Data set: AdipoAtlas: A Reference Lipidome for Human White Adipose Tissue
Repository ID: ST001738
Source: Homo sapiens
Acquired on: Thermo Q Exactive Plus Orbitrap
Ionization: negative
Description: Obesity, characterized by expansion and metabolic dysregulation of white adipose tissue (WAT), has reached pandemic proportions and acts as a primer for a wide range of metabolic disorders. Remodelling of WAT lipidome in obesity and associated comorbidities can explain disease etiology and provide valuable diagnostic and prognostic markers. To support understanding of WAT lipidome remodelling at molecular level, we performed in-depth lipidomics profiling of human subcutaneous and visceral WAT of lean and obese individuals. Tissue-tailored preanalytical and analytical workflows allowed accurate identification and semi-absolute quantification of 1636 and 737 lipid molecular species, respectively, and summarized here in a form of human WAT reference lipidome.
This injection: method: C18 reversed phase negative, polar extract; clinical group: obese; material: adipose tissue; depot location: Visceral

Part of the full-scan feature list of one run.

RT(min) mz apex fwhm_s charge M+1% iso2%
17.83 206.972 1.8e5 5 - - -
17.83 847.550 1.1e5 23 1 30 7
17.83 745.556 4.4e4 8 - - -
17.84 108.935 1.2e5 8 - - -
17.85 184.007 1.4e5 3 - - -
17.87 581.526 8.2e4 11 - - -
17.88 744.553 8.7e4 5 - - -
17.88 596.525 6.7e4 11 1 41 -
17.88 795.550 5.5e4 20 - - -
17.88 773.552 5.2e4 12 - - -
17.89 112.985 9.6e5 3 - - -
17.89 184.007 1.5e5 2 1 14 -
17.90 108.935 1.2e5 3 - - -
17.90 206.972 1.9e5 5 - - -
17.91 872.562 8.4e5 23 1 50 -
17.91 822.565 2.3e5 10 1 57 -
17.91 772.549 1.2e5 12 - - -
17.91 768.554 9.1e4 13 1 45 -
17.91 726.534 7.9e4 17 - - -
17.91 105.017 5.5e4 33 - - -
17.92 112.985 1.1e6 3 - - -
17.92 132.868 8.1e5 6 - - -
17.92 184.007 1.8e5 6 - - -
17.92 802.616 1.6e5 17 - - -
17.92 934.533 6.6e4 21 1 54 -
17.93 857.600 5.1e4 9 - - -
17.94 112.985 1.1e6 3 - - -
17.95 139.007 1.9e5 6 - - -
17.95 874.569 1.1e5 24 - - -
17.96 801.612 3.2e5 18 - - -
17.96 803.619 4.4e4 13 - - -
17.98 108.935 1.1e5 7 - - -
18.00 132.868 1.0e6 6 - - -
18.00 584.525 6.1e5 10 1 34 6
18.00 940.550 1.5e5 27 1 47 -
18.00 775.549 9.1e4 12 1 39 14
18.00 690.507 8.7e4 12 1 37 14
18.00 792.516 5.1e4 15 - - -
18.01 713.531 5.4e4 12 - - -
18.01 226.966 5.4e4 7 - - -
18.03 139.007 1.8e5 16 - - -
18.03 880.606 1.1e5 18 1 56 -
18.03 742.539 8.7e5 12 1 45 10
18.03 922.578 1.8e5 14 1 53 18
18.03 712.528 1.3e5 12 - - -
18.03 810.526 8.1e4 10 - - -
18.03 785.514 5.4e4 11 1 33 -
18.04 206.972 2.1e5 6 - - -
18.04 226.966 6.7e4 3 - - -
18.07 736.528 2.9e5 10 1 51 13
18.07 784.510 1.1e5 11 - - -
18.08 788.544 1.0e5 14 1 45 -
18.08 990.565 4.7e4 12 - - -
18.11 108.935 1.3e5 7 - - -
18.12 902.513 5.5e4 11 - - -
18.13 134.866 3.7e5 33 - - -
18.13 834.526 2.1e5 11 1 47 16
18.13 184.007 1.7e5 11 - - -
18.13 798.565 1.3e5 12 1 51 -
18.13 853.643 5.8e4 24 - - -
18.14 132.868 9.2e5 3 - - -
18.14 857.610 9.6e4 15 - - -
18.14 628.552 9.4e4 10 1 47 11
18.14 226.966 9.0e4 5 - - -
18.16 132.868 1.1e6 3 - - -
18.17 596.526 1.4e5 12 - - -
18.17 800.582 4.1e4 17 - - -
18.17 834.603 4.1e4 13 - - -
18.18 960.549 5.7e4 17 1 55 18
18.20 900.585 1.1e5 18 - - -
18.20 793.579 6.5e4 18 - - -
18.21 821.566 4.8e4 22 - - -
18.21 770.569 4.5e4 4 - - -
18.22 597.529 5.7e4 12 - - -
18.22 221.024 4.6e4 26 - - -
18.23 898.578 7.8e5 20 1 48 -
18.23 792.575 1.3e5 20 - - -
18.23 820.562 9.1e4 21 - - -
18.23 115.021 7.8e4 35 - - -
18.24 206.972 2.7e5 15 - - -
18.24 160.976 6.9e4 17 - - -
18.26 132.868 1.1e6 3 - - -
18.31 750.544 8.6e5 12 1 47 12
18.31 966.565 2.4e5 20 1 50 -
18.31 818.531 1.0e5 12 1 51 12
18.31 778.616 7.8e4 15 1 30 -
18.31 713.532 6.9e4 12 1 26 -
18.31 888.550 4.4e4 19 - - -
18.32 1034.553 7.9e4 19 1 66 19
18.35 810.526 1.8e5 10 1 53 -
18.35 777.612 1.6e5 17 - - -
18.35 712.528 1.4e5 14 - - -
18.35 878.513 5.9e4 11 1 48 -
18.37 158.978 5.7e5 13 - - -
18.37 158.975 4.3e5 5 - - -
18.39 774.544 5.4e5 10 1 48 -
18.39 115.920 3.8e5 38 - - -
18.39 100.933 2.4e5 36 - - -
18.39 629.480 1.6e5 10 1 35 -
18.39 622.541 4.9e4 9 1 37 -
18.41 842.531 7.7e4 10 1 56 -
18.41 116.921 4.9e4 33 - - -
18.42 158.975 4.9e5 18 - - -
18.42 655.495 4.6e5 12 1 38 9
18.42 681.511 3.2e5 25 1 42 -
18.42 654.499 1.2e5 13 - - -
18.42 816.576 1.0e5 10 1 52 -
18.42 680.515 8.1e4 24 - - -
18.42 228.963 5.8e4 19 - - -
18.43 158.978 6.8e5 18 - - -
18.43 568.530 1.8e5 10 1 37 8
18.43 637.504 5.9e4 10 1 48 -
18.43 627.476 5.8e4 9 - - -
18.43 620.562 4.5e4 10 1 41 -
18.44 108.935 1.5e5 34 - - -
18.44 254.917 6.7e4 16 - - -
18.44 611.489 5.1e4 10 1 32 -
18.45 362.941 1.3e5 17 - - -
18.45 160.976 1.0e5 41 - - -
18.47 446.905 1.0e5 16 - - -
18.48 313.078 6.5e4 9 1 21 -
18.48 239.059 1.1e5 9 - - -
18.48 514.893 6.3e4 15 - - -
18.49 139.007 2.5e5 31 - - -
18.49 384.935 2.1e5 16 1 9 -
18.49 584.517 7.7e4 11 1 52 37
18.49 790.615 7.4e4 11 - - -
18.49 238.931 6.3e4 17 - - -
18.49 520.910 5.6e4 14 - - -
18.49 992.543 4.3e4 10 - - -
18.49 333.898 4.1e4 15 - - -
18.50 452.922 1.1e5 15 1 10 -
18.51 306.919 5.9e4 16 - - -
18.53 594.546 6.9e5 11 1 40 8
18.53 856.568 1.9e5 11 1 50 -
18.53 790.587 1.6e5 9 1 18 -
18.53 924.594 1.0e5 11 1 56 17
18.53 924.556 9.1e4 9 1 41 -
18.53 992.581 4.2e4 10 1 63 -
18.54 830.553 9.6e4 11 - - -
18.54 752.561 4.8e4 6 1 56 -
18.59 134.865 1.1e6 7 - - -
18.59 856.607 6.8e5 13 1 52 14
18.59 762.565 5.9e5 14 1 46 10
18.59 838.596 2.2e5 13 1 56 -
18.59 818.591 2.1e5 16 1 47 12
18.59 789.611 1.3e5 12 - - -
18.59 1261.814 9.0e4 8 1 68 33
18.59 904.490 5.4e4 13 1 58 -
18.59 831.556 4.1e4 12 - - -
18.60 792.554 4.9e4 12 - - -
18.63 768.554 2.5e5 11 1 44 15
18.64 728.550 1.1e5 11 - - -
18.64 730.539 4.4e4 11 1 48 -
18.64 706.530 4.1e4 15 - - -
18.66 768.515 3.8e5 12 1 41 13
18.66 836.503 1.3e5 13 1 41 14
18.67 674.512 1.3e5 10 1 40 -
18.69 707.527 1.5e5 15 - - -
18.69 808.502 4.6e4 13 1 50 -
18.70 653.491 1.1e5 8 - - -
18.71 663.520 5.9e4 9 - - -
18.72 818.531 7.0e5 12 1 50 12
18.72 886.518 2.1e5 13 1 46 -
18.72 777.563 1.8e5 13 - - -
18.72 708.530 7.1e4 14 - - -
18.73 134.865 9.7e5 6 - - -
18.73 159.975 6.2e4 33 - - -
18.74 880.501 5.0e4 11 - - -
18.75 158.978 5.3e5 5 - - -
18.79 1235.798 1.3e5 10 1 79 31
18.79 954.506 9.5e4 13 1 49 14
18.80 134.865 9.5e5 5 - - -
18.80 776.559 3.6e5 13 - - -
18.80 790.597 5.7e5 20 1 47 13
18.80 858.584 1.0e5 18 1 46 -
18.80 844.547 4.8e4 15 1 59 -
18.83 832.568 6.4e4 18 - - -
18.86 765.584 1.7e5 17 1 27 -
18.86 840.612 1.3e5 22 - - -
18.86 926.571 4.4e4 13 1 55 -
18.86 662.573 1.2e5 16 1 46 12
18.88 600.512 2.4e5 11 1 37 28
18.88 882.584 7.1e4 15 1 54 -
18.88 882.622 6.2e4 15 - - -
18.89 764.581 4.0e5 17 - - -
18.89 814.596 4.0e5 18 - - -
18.89 306.919 8.1e4 21 - - -
18.89 841.615 7.6e4 16 1 19 -
18.92 446.905 1.1e5 21 - - -
18.92 374.906 4.1e4 19 - - -
18.93 815.600 2.0e5 18 - - -
18.93 1014.709 7.7e4 12 - - -
18.93 998.493 4.2e4 10 1 46 -
18.93 784.502 4.1e4 9 - - -
18.93 627.531 8.8e4 16 1 32 -
18.93 930.506 8.8e4 11 1 56 -
18.93 514.893 7.5e4 19 - - -
18.93 678.559 4.8e4 11 1 65 29
18.95 794.531 4.9e5 11 1 46 12
